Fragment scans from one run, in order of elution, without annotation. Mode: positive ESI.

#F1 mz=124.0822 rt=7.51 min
83.058 ... 999
99.951 ... 919

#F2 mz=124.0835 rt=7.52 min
83.058 ... 22
97.072 ... 15
99.948 ... 17
124.086 ... 999

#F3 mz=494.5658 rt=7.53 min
82.942 ... 64
87.044 ... 59
89.057 ... 70
98.983 ... 129
103.048 ... 78
135.120 ... 81
136.028 ... 84
137.134 ... 101
183.212 ... 78
494.569 ... 999

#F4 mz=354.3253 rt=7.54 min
77.003 ... 220
95.014 ... 187
117.078 ... 96
125.129 ... 141
293.040 ... 85
295.277 ... 147
313.290 ... 322
331.302 ... 999
332.301 ... 363
333.300 ... 114

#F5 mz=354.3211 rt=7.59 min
79.020 ... 130
99.062 ... 139
103.056 ... 116
113.076 ... 134
131.088 ... 108
313.292 ... 366
331.303 ... 999
332.310 ... 354
333.295 ... 107
354.317 ... 551

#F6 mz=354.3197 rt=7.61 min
75.026 ... 152
77.003 ... 73
95.014 ... 96
117.073 ... 77
148.085 ... 86
313.291 ... 291
331.304 ... 999
332.306 ... 409
349.319 ... 96
354.320 ... 594

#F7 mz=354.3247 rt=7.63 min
99.062 ... 120
113.079 ... 118
131.093 ... 101
143.091 ... 170
147.086 ... 107
313.289 ... 161
331.301 ... 999
332.304 ... 346
349.316 ... 97
354.323 ... 331

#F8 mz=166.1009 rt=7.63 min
82.945 ... 117
120.081 ... 93
124.086 ... 999
125.083 ... 141
149.072 ... 200
150.064 ... 156

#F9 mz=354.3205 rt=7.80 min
93.036 ... 95
99.059 ... 126
117.074 ... 117
313.293 ... 331
314.297 ... 78
331.304 ... 999
332.302 ... 313
333.305 ... 76
352.366 ... 73
354.319 ... 644

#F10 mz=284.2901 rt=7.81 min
86.061 ... 999
127.147 ... 718
135.118 ... 780
156.067 ... 718
173.158 ... 968
177.113 ... 593
218.859 ... 687
224.882 ... 718
279.904 ... 718
282.276 ... 999

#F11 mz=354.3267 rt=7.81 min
103.059 ... 89
111.065 ... 86
113.085 ... 84
121.069 ... 104
125.135 ... 95
147.081 ... 104
295.287 ... 94
313.290 ... 249
331.302 ... 999
332.305 ... 166

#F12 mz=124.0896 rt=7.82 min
83.059 ... 20
84.046 ... 23
107.060 ... 30
124.087 ... 999

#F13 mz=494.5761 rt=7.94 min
98.983 ... 999
101.069 ... 351
121.015 ... 310
123.080 ... 337
166.005 ... 391
249.175 ... 405
267.170 ... 823
270.320 ... 297
435.266 ... 310
439.331 ... 324

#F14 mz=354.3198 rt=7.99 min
85.046 ... 99
117.071 ... 145
145.105 ... 171
147.085 ... 151
295.281 ... 158
314.272 ... 86
314.299 ... 162
331.301 ... 999
332.313 ... 116
354.315 ... 408

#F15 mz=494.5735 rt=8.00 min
98.985 ... 917
137.011 ... 552
175.134 ... 247
267.177 ... 999
283.177 ... 353
376.787 ... 223
435.348 ... 294
436.366 ... 223
473.725 ... 235
485.195 ... 376

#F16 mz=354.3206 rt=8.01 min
77.006 ... 172
95.014 ... 134
99.062 ... 226
117.073 ... 308
131.090 ... 223
313.291 ... 263
331.303 ... 999
332.308 ... 469
349.320 ... 203
354.320 ... 962

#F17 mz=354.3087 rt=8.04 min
89.046 ... 75
117.073 ... 117
131.086 ... 81
143.079 ... 79
147.085 ... 85
177.175 ... 91
313.293 ... 396
331.301 ... 999
332.302 ... 466
349.307 ... 89

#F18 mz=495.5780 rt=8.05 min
89.064 ... 402
98.984 ... 999
171.008 ... 389
201.973 ... 467
243.288 ... 402
243.965 ... 402
256.263 ... 389
286.195 ... 402
457.348 ... 610
493.260 ... 376

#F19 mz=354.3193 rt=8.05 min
77.005 ... 159
113.079 ... 95
127.096 ... 103
147.085 ... 130
313.292 ... 256
331.303 ... 999
332.305 ... 399
333.310 ... 101
349.321 ... 176
354.318 ... 577

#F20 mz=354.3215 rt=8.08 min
77.006 ... 85
113.076 ... 80
131.089 ... 163
247.205 ... 68
313.294 ... 182
330.844 ... 71
331.304 ... 999
332.306 ... 363
338.337 ... 61
354.321 ... 337

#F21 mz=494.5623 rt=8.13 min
98.982 ... 191
117.076 ... 27
185.138 ... 25
267.176 ... 35
278.192 ... 22
435.239 ... 21
435.379 ... 67
487.978 ... 22
492.555 ... 35
494.565 ... 999

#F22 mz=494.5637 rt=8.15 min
98.987 ... 81
99.077 ... 48
100.986 ... 39
125.080 ... 40
162.905 ... 51
242.293 ... 38
270.312 ... 45
282.066 ... 55
284.357 ... 53
494.566 ... 999

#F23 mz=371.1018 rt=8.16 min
91.053 ... 92
266.997 ... 180
268.983 ... 96
281.053 ... 117
285.009 ... 335
355.069 ... 999
356.068 ... 299
357.061 ... 130
357.092 ... 71
371.104 ... 115

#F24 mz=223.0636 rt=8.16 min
119.050 ... 160
134.973 ... 208
149.136 ... 256
191.001 ... 395
200.974 ... 331
207.030 ... 278
209.010 ... 246
210.013 ... 256
210.085 ... 150
223.066 ... 999

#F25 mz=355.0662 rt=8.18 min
89.040 ... 145
117.073 ... 203
147.082 ... 104
207.002 ... 90
313.293 ... 237
314.297 ... 138
331.303 ... 999
332.306 ... 341
333.304 ... 134
349.315 ... 175

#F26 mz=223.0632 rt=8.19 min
149.137 ... 717
175.111 ... 673
177.953 ... 500
178.971 ... 478
190.995 ... 652
200.971 ... 999
207.027 ... 978
208.049 ... 608
209.011 ... 652
210.009 ... 891

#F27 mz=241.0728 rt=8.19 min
85.101 ... 999
127.147 ... 195
155.140 ... 390
185.102 ... 280

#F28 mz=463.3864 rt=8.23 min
98.985 ... 999
149.042 ... 83
165.065 ... 146
223.045 ... 80
295.205 ... 93
301.067 ... 67
347.313 ... 87
371.099 ... 63
430.332 ... 60
461.325 ... 110

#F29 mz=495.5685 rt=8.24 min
98.984 ... 52
116.995 ... 49
185.037 ... 62
222.879 ... 54
349.085 ... 57
435.361 ... 94
447.759 ... 84
458.526 ... 44
476.825 ... 54
495.570 ... 999

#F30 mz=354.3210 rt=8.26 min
75.022 ... 99
77.004 ... 101
147.081 ... 177
249.189 ... 101
313.294 ... 397
331.304 ... 999
332.305 ... 395
338.329 ... 110
349.313 ... 189
354.321 ... 404

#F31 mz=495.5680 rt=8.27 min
98.984 ... 313
136.983 ... 59
176.153 ... 90
221.126 ... 64
262.000 ... 67
270.311 ... 231
431.795 ... 67
493.307 ... 97
493.516 ... 110
495.567 ... 999

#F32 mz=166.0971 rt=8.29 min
83.058 ... 72
124.087 ... 873
125.071 ... 54
125.087 ... 152
166.099 ... 999

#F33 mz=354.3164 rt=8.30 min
95.015 ... 96
113.077 ... 152
117.072 ... 126
313.287 ... 179
314.295 ... 137
331.303 ... 999
332.305 ... 282
333.311 ... 121
349.319 ... 273
354.320 ... 544

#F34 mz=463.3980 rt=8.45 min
98.982 ... 999
225.041 ... 70
242.252 ... 122
252.959 ... 58
267.167 ... 75
295.924 ... 66
297.259 ... 75
381.394 ... 78
423.237 ... 73
445.398 ... 83

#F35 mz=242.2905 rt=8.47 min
85.100 ... 999
99.114 ... 239
113.129 ... 450
207.965 ... 478
226.179 ... 408

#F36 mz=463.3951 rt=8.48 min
80.973 ... 148
98.984 ... 999
116.978 ... 153
179.071 ... 134
242.249 ... 215
299.056 ... 134
322.197 ... 167
392.438 ... 167
421.224 ... 139
461.268 ... 205

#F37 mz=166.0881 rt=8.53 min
82.965 ... 248
84.043 ... 141
124.086 ... 999
125.069 ... 113
148.088 ... 390

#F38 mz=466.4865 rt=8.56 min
98.983 ... 999
213.138 ... 146
214.226 ... 152
223.178 ... 212
232.168 ... 152
270.229 ... 159
396.740 ... 245
424.450 ... 179
425.459 ... 172
427.285 ... 185

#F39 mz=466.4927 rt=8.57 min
98.984 ... 999
100.988 ... 292
107.034 ... 265
163.149 ... 247
214.220 ... 380
223.068 ... 247
228.235 ... 513
239.144 ... 274
242.247 ... 371
464.408 ... 292

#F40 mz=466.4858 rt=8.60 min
98.985 ... 999
100.074 ... 258
133.083 ... 284
214.219 ... 439
227.205 ... 241
228.247 ... 241
271.292 ... 284
283.268 ... 319
298.082 ... 284
426.460 ... 396

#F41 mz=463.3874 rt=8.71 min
85.103 ... 70
98.984 ... 999
116.993 ... 138
158.120 ... 57
164.920 ... 45
199.178 ... 45
214.255 ... 59
264.856 ... 85
293.183 ... 59
343.826 ... 51

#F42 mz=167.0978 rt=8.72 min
84.934 ... 59
85.041 ... 50
103.018 ... 56
121.064 ... 94
124.088 ... 999
125.084 ... 146
142.966 ... 50
150.050 ... 64
151.013 ... 114
167.095 ... 226

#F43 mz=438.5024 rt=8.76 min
87.045 ... 29
88.037 ... 33
98.985 ... 999
152.006 ... 27
186.219 ... 26
195.960 ... 27
212.247 ... 32
270.322 ... 33
436.459 ... 49
438.501 ... 770

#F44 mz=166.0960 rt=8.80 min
83.062 ... 109
84.043 ... 109
85.048 ... 56
124.086 ... 999
124.114 ... 53
125.093 ... 33
126.129 ... 39
142.965 ... 47
148.088 ... 54
166.097 ... 960

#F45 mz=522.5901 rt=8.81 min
84.043 ... 13
98.982 ... 41
190.906 ... 23
270.252 ... 19
295.196 ... 17
359.025 ... 13
458.342 ... 16
500.313 ... 21
520.584 ... 13
522.597 ... 999

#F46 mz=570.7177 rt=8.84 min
81.029 ... 134
175.135 ... 104
186.124 ... 127
273.190 ... 171
311.294 ... 238
429.288 ... 111
490.004 ... 114
568.318 ... 141
568.566 ... 312
570.720 ... 999

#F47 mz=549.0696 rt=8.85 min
117.090 ... 999
146.111 ... 253
175.134 ... 431
176.141 ... 185
182.964 ... 137
233.175 ... 637
234.177 ... 171
291.215 ... 445
296.260 ... 161
494.006 ... 157

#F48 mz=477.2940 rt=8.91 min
98.985 ... 999
165.110 ... 101
254.049 ... 101
267.177 ... 165
309.104 ... 132
365.178 ... 240
421.226 ... 230
431.352 ... 216
435.362 ... 230
475.266 ... 149

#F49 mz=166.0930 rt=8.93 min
84.041 ... 84
107.081 ... 150
124.085 ... 999
125.069 ... 176
125.084 ... 163
126.090 ... 113
148.084 ... 125
149.073 ... 104

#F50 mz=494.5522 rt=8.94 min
98.983 ... 999
176.153 ... 354
253.203 ... 397
267.167 ... 612
327.316 ... 397
435.356 ... 580
438.504 ... 365
455.340 ... 354
492.549 ... 935
492.932 ... 333

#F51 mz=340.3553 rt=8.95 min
104.022 ... 75
128.112 ... 71
149.127 ... 87
191.178 ... 98
226.221 ... 66
255.268 ... 70
321.324 ... 120
338.303 ... 80
338.341 ... 682
340.360 ... 999

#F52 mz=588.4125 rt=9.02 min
87.043 ... 437
166.093 ... 400
175.132 ... 999
233.185 ... 762
259.883 ... 412
267.175 ... 549
331.224 ... 437
536.101 ... 500
558.013 ... 400
567.843 ... 512

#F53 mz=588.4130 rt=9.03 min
117.089 ... 507
215.143 ... 999
247.829 ... 492
248.165 ... 492
302.206 ... 550
310.307 ... 579
408.265 ... 565
529.923 ... 724
557.957 ... 492
558.021 ... 970

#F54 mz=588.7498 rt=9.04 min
81.029 ... 792
117.092 ... 963
186.129 ... 999
247.834 ... 540
267.177 ... 477
267.847 ... 342
310.312 ... 513
311.872 ... 378
429.274 ... 369
516.487 ... 351

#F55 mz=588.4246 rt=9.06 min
81.032 ... 272
117.095 ... 999
124.086 ... 314
157.118 ... 245
186.125 ... 503
215.143 ... 349
233.171 ... 307
273.187 ... 238
302.208 ... 342
310.304 ... 391

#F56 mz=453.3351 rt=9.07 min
98.985 ... 231
187.035 ... 480
227.881 ... 76
284.814 ... 86
301.258 ... 76
355.289 ... 74
409.435 ... 78
436.415 ... 97
451.244 ... 95
453.332 ... 999

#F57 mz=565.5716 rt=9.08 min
99.079 ... 123
175.133 ... 261
233.174 ... 138
282.277 ... 681
299.306 ... 350
309.324 ... 261
310.310 ... 621
311.313 ... 266
327.337 ... 117
565.566 ... 999

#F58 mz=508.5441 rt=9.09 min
151.149 ... 48
211.116 ... 59
227.240 ... 67
228.190 ... 48
231.212 ... 46
311.294 ... 48
384.783 ... 59
505.334 ... 57
505.389 ... 42
508.549 ... 999

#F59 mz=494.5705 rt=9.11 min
98.984 ... 117
116.996 ... 17
187.035 ... 60
309.125 ... 23
435.360 ... 18
436.364 ... 16
453.350 ... 16
454.325 ... 25
492.546 ... 19
494.566 ... 999

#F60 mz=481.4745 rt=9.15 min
197.196 ... 129
226.219 ... 204
227.227 ... 120
243.247 ... 236
282.276 ... 158
283.288 ... 129
299.300 ... 126
435.369 ... 129
478.498 ... 275
481.480 ... 999

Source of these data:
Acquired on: maXis
Study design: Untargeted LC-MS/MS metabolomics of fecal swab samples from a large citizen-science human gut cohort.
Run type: blank
Dataset: AmericanGut3K dataset
